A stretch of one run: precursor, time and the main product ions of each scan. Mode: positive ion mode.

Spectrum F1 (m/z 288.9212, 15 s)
84.9587 46
86.0955 40
87.0433 133
100.0741 29
101.0577 43
144.0995 57
145.1690 41
146.1175 999
147.1212 73
156.0335 54
160.1323 236
174.0413 51
175.1181 36
192.0553 35

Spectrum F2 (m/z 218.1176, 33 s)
82.0646 45
100.0746 130
119.0497 134
122.0574 626
128.0542 298
130.0645 37
137.0596 999
138.0224 279
146.0640 319
156.0117 55
156.0326 493
174.0431 304
178.0893 38
192.0537 100

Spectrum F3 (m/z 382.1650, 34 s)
84.9603 43
138.0225 42
156.0349 115
174.0432 65
184.0279 824
185.0354 50
192.0540 34
202.0389 999
203.0409 66
220.0495 358
221.0568 35
283.0976 135
284.1028 30
301.1093 29

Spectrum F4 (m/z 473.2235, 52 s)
161.0713 87
195.0744 571
196.0811 72
223.0720 999
224.0785 147
232.1433 102
294.1429 108
299.1335 55
322.1404 64

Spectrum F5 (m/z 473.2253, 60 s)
116.0708 39
195.0755 609
196.0794 60
213.0848 56
223.0706 999
224.0733 85
232.1449 62
271.1405 25
294.1442 103
295.1450 41
322.1327 35
323.1411 43

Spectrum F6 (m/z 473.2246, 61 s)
116.0718 94
120.0429 29
166.0532 28
169.0983 43
195.0762 595
196.0798 54
213.0882 47
223.0712 999
224.0762 98
260.1422 41
294.1427 137
295.1470 35
322.1445 62
323.1432 41

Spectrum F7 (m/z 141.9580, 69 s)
90.0472 101
91.0547 623
103.0511 156
104.0533 80
115.0539 999
116.0589 256
117.0600 609
118.0608 110
127.0534 255
128.0482 120
134.0632 95

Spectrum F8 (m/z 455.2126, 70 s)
116.0709 116
166.0515 49
167.0823 34
179.0820 68
195.0763 804
196.0787 81
213.0854 41
223.0710 999
224.0741 180
225.0783 29
232.1413 47
294.1460 64
322.1371 94
323.1385 27

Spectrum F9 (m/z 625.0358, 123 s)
393.9711 25
455.9881 25
475.9950 33
477.9915 40
540.0058 118
558.0171 34
622.0289 999
623.0317 166

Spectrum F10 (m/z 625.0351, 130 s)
475.9963 24
477.9896 36
540.0063 106
558.0182 31
622.0287 999
623.0326 177

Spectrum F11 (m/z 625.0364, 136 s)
393.9700 20
475.9936 23
477.9893 44
540.0057 112
558.0162 40
622.0284 999
623.0319 177

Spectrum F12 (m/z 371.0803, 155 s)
86.0967 48
129.1024 47
132.9961 83
161.0270 85
169.0137 65
179.0377 92
205.0165 831
206.0206 85
215.0630 42
223.0276 999
224.0329 82
241.0381 850
242.0435 77
259.0484 148

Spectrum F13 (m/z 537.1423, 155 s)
205.0167 808
206.0205 101
209.0095 22
223.0268 999
224.0294 88
225.0312 25
241.0385 849
242.0424 77
243.0465 26
259.0494 155
371.0789 645
372.0827 148
389.0901 115
390.0944 24

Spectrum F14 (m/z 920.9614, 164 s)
155.0833 182
789.9794 218
837.4360 185
842.9227 544
843.4100 324
920.9634 999

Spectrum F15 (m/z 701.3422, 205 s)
86.0962 167
104.0530 212
136.0772 83
159.0578 311
189.0693 137
220.1323 298
245.1841 183
248.1289 217
267.1153 350
275.1379 136
293.0952 999
294.1003 92
302.1515 112
406.1782 305

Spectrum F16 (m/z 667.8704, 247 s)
70.0659 64
169.1291 72
172.0734 47
183.1492 66
186.1269 35
211.1451 85
214.1169 35
229.1542 999
230.1578 135
325.1142 35
370.1371 43
425.2715 86
567.2069 35
622.0271 319

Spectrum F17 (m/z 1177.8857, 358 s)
339.2686 56
357.2791 999
358.2825 263
359.2852 34
375.2896 204
376.2929 53
393.3001 26
767.5828 32
785.5926 181
786.5959 99
787.6005 26

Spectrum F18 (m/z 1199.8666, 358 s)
415.2823 999
416.2859 267
417.2898 44
433.2929 132
434.2961 39
807.5751 223
808.5780 121
809.5822 34

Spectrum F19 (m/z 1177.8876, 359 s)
339.2689 67
357.2796 999
358.2828 292
359.2858 38
375.2899 201
376.2932 53
393.3002 23
767.5834 32
785.5936 158
786.5970 86
787.6013 22

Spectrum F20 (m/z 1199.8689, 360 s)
413.2666 123
414.2695 35
415.2825 999
416.2863 251
417.2892 38
433.2934 127
434.2968 37
807.5748 169
808.5781 88
809.5815 24

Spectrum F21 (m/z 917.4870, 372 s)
229.0715 43
917.4888 999

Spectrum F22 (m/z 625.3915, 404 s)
331.9531 21
393.9689 30
413.9754 26
455.9877 20
475.9932 33
477.9899 46
540.0052 119
541.0109 28
558.0161 36
622.0289 999
623.0309 242
625.3912 23

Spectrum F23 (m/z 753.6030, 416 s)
121.1009 72
135.1153 98
149.1319 91
163.1490 101
195.1386 173
203.1806 77
205.1581 74
209.1514 108
249.1898 68
277.2135 76
323.2730 110
341.2809 138
359.2924 999
360.2998 278

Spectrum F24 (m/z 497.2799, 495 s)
441.2162 291
442.2321 54
497.2813 999

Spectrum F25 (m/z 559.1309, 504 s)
73.0476 40
223.0651 66
224.0659 62
225.0437 52
225.0626 59
227.0360 39
285.0075 37
287.0106 36
299.0580 34
301.0633 41
356.0718 30
357.0696 107
358.0695 58
559.1304 999

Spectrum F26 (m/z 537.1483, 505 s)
207.0352 117
223.0635 425
225.0435 299
267.0001 303
281.0495 153
285.0098 608
286.0104 224
287.0074 108
299.0619 394
300.0615 111
355.0700 999
356.0693 395
357.0668 221
371.1007 118

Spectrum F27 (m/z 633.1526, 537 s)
223.0647 60
299.0640 54
311.2902 108
355.0712 81
357.0661 224
358.0662 71
373.0984 51
633.1490 999

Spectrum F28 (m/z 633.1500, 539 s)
223.0636 69
224.0634 36
225.0580 40
283.0492 29
285.0100 29
287.0068 48
299.0612 34
300.0623 35
301.0604 49
355.0718 63
356.0706 65
357.0692 167
361.0240 29
633.1503 999

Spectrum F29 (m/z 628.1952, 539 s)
223.0638 466
225.0437 194
266.9992 146
281.0511 133
285.0102 339
299.0617 385
341.0189 111
355.0700 999
356.0721 335
357.0678 163
359.0281 153
371.1012 243
372.1012 126
429.0862 116

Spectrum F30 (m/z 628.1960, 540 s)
223.0635 665
224.0647 169
225.0419 365
266.9987 247
281.0529 219
285.0092 441
299.0628 564
300.0622 225
341.0201 187
355.0701 999
356.0732 404
357.0669 250
359.0287 286
371.1005 260

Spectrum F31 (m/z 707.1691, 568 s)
223.0647 49
224.0643 28
225.0440 32
287.0063 21
299.0619 35
301.0609 26
343.0154 28
355.0700 76
356.0711 56
357.0698 99
360.0272 27
361.0247 31
431.0849 42
707.1694 999

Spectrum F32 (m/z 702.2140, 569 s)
223.0637 502
225.0415 155
266.9996 184
281.0526 230
285.0092 291
299.0633 413
341.0171 232
355.0707 999
356.0705 380
357.0677 269
359.0286 452
360.0306 142
371.1005 284
429.0894 296

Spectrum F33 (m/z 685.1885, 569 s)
223.0636 471
267.0006 146
285.0104 227
299.0628 288
341.0180 271
342.0176 136
355.0699 999
356.0706 365
357.0706 173
359.0291 724
360.0290 278
361.0290 137
371.1037 282
429.0864 440

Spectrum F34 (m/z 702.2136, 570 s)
223.0640 475
224.0647 125
267.0004 212
281.0485 153
285.0107 330
299.0618 400
300.0621 122
341.0175 267
355.0687 999
356.0692 309
357.0705 139
359.0286 325
371.0997 235
429.0903 216

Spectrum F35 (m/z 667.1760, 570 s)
73.0465 255
147.0649 270
149.0411 144
221.0848 254
225.0447 246
239.0935 217
311.2961 310
341.0172 525
342.0165 141
355.0645 153
359.0291 999
360.0317 303
361.0251 202
429.0850 207

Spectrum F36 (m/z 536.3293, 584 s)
253.0419 484
282.2805 976
283.2815 104
299.3051 160
309.1049 773
310.1112 207
355.0728 110
363.7865 120
365.1678 999
366.1729 265
383.1748 109
421.2307 320
422.2360 160
499.2719 263

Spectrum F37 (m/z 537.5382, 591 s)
223.0626 81
225.0452 73
253.0413 119
281.2939 117
282.2781 999
283.2848 135
285.0118 104
299.3052 211
309.1034 103
336.8047 83
355.0726 114
357.0711 73
365.1687 114
408.7841 134

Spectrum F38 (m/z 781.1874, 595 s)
223.0629 41
299.0631 101
301.0594 43
355.0716 140
356.0690 71
357.0677 159
358.0679 43
359.0274 42
361.0267 82
371.1024 59
372.1048 39
373.1042 65
431.0840 51
781.1878 999

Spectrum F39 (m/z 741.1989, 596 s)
147.0658 174
149.0451 290
167.0551 254
221.0850 169
225.0426 244
239.0945 244
281.0504 512
299.0612 999
300.0626 248
341.0190 209
355.0712 221
359.0282 424
360.0302 186
415.0373 304

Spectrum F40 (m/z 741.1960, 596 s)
147.0653 209
149.0447 344
167.0551 298
221.0844 186
225.0433 165
239.0943 287
281.0511 509
299.0611 999
300.0622 282
341.0191 264
355.0694 214
359.0283 412
360.0288 165
415.0368 307

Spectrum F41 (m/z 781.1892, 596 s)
223.0640 74
299.0618 87
301.0591 62
355.0684 180
356.0715 152
357.0681 209
358.0720 66
359.0287 55
361.0257 65
371.1002 58
372.1010 44
373.1006 74
430.0909 53
781.1871 999

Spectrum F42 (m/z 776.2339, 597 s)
223.0641 280
281.0505 179
285.0102 181
299.0627 383
300.0619 107
341.0178 162
355.0700 999
356.0707 346
357.0667 211
359.0287 310
360.0283 104
371.1015 318
372.1010 126
429.0883 208

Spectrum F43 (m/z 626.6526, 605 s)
190.9028 61
299.0602 49
355.0681 52
414.9785 36
456.9850 56
477.9870 46
478.9909 50
539.9956 51
541.0081 221
542.0102 80
559.0189 66
623.0314 999
624.0349 744
625.0393 123

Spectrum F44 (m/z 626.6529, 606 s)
299.0603 34
355.0670 90
394.9754 46
477.9980 59
478.9896 48
479.9945 39
541.0096 162
542.0130 85
559.0145 51
560.0200 39
622.0245 33
623.0328 999
624.0338 818
625.0347 111

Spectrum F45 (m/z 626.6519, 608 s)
299.0654 54
371.1021 61
393.9744 54
394.9723 48
413.9821 55
414.9858 50
475.9928 45
541.0159 164
542.0132 100
559.0123 47
622.0220 48
623.0351 999
624.0371 811
625.0297 123

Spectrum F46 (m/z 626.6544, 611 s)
190.9007 47
289.9456 55
355.0652 61
393.9768 42
394.9685 53
455.9884 50
456.9935 48
478.9894 65
541.0112 171
542.0057 53
559.0193 77
623.0319 999
624.0338 717
625.0381 75

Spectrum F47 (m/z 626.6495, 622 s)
190.9027 46
223.0656 42
355.0697 85
371.1028 50
478.9868 56
540.0050 50
541.0089 134
542.0142 102
559.0212 47
560.0320 44
622.9589 44
623.0312 999
624.0329 590
625.0283 47

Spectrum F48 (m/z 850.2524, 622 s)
223.0641 193
281.0510 142
285.0107 130
299.0610 264
341.0173 132
355.0702 999
356.0700 310
357.0673 209
359.0293 243
371.1009 352
372.1021 102
429.0875 251
430.0881 136
445.1195 111

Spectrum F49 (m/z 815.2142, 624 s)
149.0436 135
167.0544 115
221.0836 192
225.0443 133
239.0947 248
281.0517 206
285.0092 169
299.0618 448
300.0634 105
355.0694 999
356.0710 335
357.0675 166
359.0272 199
415.0387 182

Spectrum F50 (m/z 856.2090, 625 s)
223.0634 186
281.0520 114
299.0615 121
300.0630 177
355.0718 449
356.0711 411
357.0691 545
358.0688 242
359.0306 142
361.0260 154
373.0988 171
374.1008 116
431.0888 135
856.2065 999

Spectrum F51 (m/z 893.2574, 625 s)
221.0852 111
223.0637 172
281.0498 202
285.0068 133
299.0624 198
300.0651 82
341.0188 103
355.0695 999
356.0695 307
357.0695 203
359.0267 206
371.1006 297
415.0356 101
429.0897 261

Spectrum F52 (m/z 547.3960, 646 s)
193.0118 413
305.1363 999
545.3950 657

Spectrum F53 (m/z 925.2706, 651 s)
223.0643 192
281.0508 143
285.0102 124
299.0623 322
341.0207 113
355.0702 999
356.0699 347
357.0687 203
359.0284 281
371.1005 483
372.1007 121
429.0880 346
430.0901 153
445.1212 157

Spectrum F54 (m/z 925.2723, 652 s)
223.0635 146
281.0509 134
285.0088 170
299.0617 265
341.0173 135
355.0698 999
356.0714 337
357.0685 156
359.0291 310
371.1010 362
372.1020 146
429.0888 316
430.0897 144
445.1195 150

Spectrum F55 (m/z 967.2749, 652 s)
223.0642 166
239.0940 173
281.0509 139
299.0628 332
341.0169 224
355.0696 999
356.0728 429
357.0682 301
359.0293 446
360.0298 147
371.0987 491
429.0882 539
430.0887 259
431.0845 152

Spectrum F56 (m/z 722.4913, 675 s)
439.2037 44
495.2663 200
496.2704 67
551.3282 291
552.3329 103
553.3366 29
607.3890 234
608.3948 96
663.4523 160
664.4574 80
685.4376 999
686.4418 241
687.4451 28

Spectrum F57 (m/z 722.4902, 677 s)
190.8996 34
495.2689 236
496.2611 39
497.2657 39
551.3297 266
552.3386 51
607.3021 27
607.3900 162
608.3979 51
609.4047 33
663.4482 109
664.4545 64
685.4356 999
686.4385 294

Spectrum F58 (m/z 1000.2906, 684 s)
223.0626 116
281.0500 140
299.0623 193
355.0706 999
356.0696 243
357.0684 229
359.0302 201
371.0978 371
372.1009 163
373.0954 128
429.0884 304
430.0917 137
431.0838 97
445.1158 168

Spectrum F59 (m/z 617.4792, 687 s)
289.9439 70
331.9535 58
393.9724 135
413.9745 111
415.9680 108
455.9933 132
475.9938 187
477.9951 252
540.0043 528
558.0189 221
559.5195 999
560.5244 438
561.5218 70
615.5742 58

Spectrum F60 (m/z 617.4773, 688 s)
289.9409 39
290.9301 41
393.9769 51
413.9787 60
415.9736 50
455.9907 82
475.9936 123
477.9895 155
540.0052 607
558.0189 131
559.5167 999
560.5197 328
561.5237 62
615.5798 45

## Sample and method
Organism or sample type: Acinonyx jubatus
Acquired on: maXis
Study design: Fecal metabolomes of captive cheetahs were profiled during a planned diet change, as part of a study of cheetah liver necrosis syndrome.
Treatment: diet transition phase 2
Method: C18 UHPLC, maXis Q-TOF, positive mode
Material: feces
Extract: 50% methanol
Data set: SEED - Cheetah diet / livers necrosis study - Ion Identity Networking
